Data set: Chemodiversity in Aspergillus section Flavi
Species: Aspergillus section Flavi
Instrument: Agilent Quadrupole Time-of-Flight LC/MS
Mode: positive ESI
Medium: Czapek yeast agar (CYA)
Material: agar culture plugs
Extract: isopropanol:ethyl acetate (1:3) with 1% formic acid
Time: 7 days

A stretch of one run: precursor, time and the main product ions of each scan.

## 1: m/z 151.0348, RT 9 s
strong (>33%): 66.019; 68.982; 110.008
medium (8-33%): 115.961; 122.950

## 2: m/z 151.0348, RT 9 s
strong (>33%): 62.982
medium (8-33%): 53.039; 55.947; 68.981; 71.931; 84.961

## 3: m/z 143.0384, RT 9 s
strong (>33%): 60.986
medium (8-33%): 41.038; 55.933; 62.982; 84.959
weak (<8%): 58.943; 69.033; 102.013; 114.033

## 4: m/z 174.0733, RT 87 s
strong (>33%): 55.934; 70.065; 174.070
medium (8-33%): 53.995

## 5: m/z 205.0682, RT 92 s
strong (>33%): 205.069
medium (8-33%): 70.065; 111.046

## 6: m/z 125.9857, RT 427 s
strong (>33%): 40.969; 89.038
medium (8-33%): 41.159
weak (<8%): 41.042

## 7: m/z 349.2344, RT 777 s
strong (>33%): 83.992; 170.954; 186.991; 331.158

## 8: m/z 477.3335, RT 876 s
strong (>33%): 108.694; 282.321; 477.336
medium (8-33%): 52.863; 105.441; 145.538

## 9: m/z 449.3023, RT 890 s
strong (>33%): 59.059; 381.296
medium (8-33%): 213.553; 243.097
weak (<8%): 57.422; 59.320

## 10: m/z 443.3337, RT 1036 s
strong (>33%): 443.335
medium (8-33%): 101.070; 325.125
weak (<8%): 107.967; 304.061

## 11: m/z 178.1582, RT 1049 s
strong (>33%): 178.160
medium (8-33%): 134.096

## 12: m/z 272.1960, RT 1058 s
strong (>33%): 272.198
medium (8-33%): 162.996; 185.128
weak (<8%): 88.075; 185.156

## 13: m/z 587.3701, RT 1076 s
strong (>33%): 59.061; 587.371
medium (8-33%): 291.363

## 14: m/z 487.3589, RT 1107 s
strong (>33%): 219.011; 487.358
medium (8-33%): 59.060; 429.945
weak (<8%): 402.901

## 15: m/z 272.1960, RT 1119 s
strong (>33%): 272.196
medium (8-33%): 59.060
weak (<8%): 186.933; 266.010

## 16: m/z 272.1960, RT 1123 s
strong (>33%): 272.196
medium (8-33%): 88.076; 185.126
weak (<8%): 123.075

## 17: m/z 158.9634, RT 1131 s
strong (>33%): 56.964; 74.057; 126.031
weak (<8%): 126.059
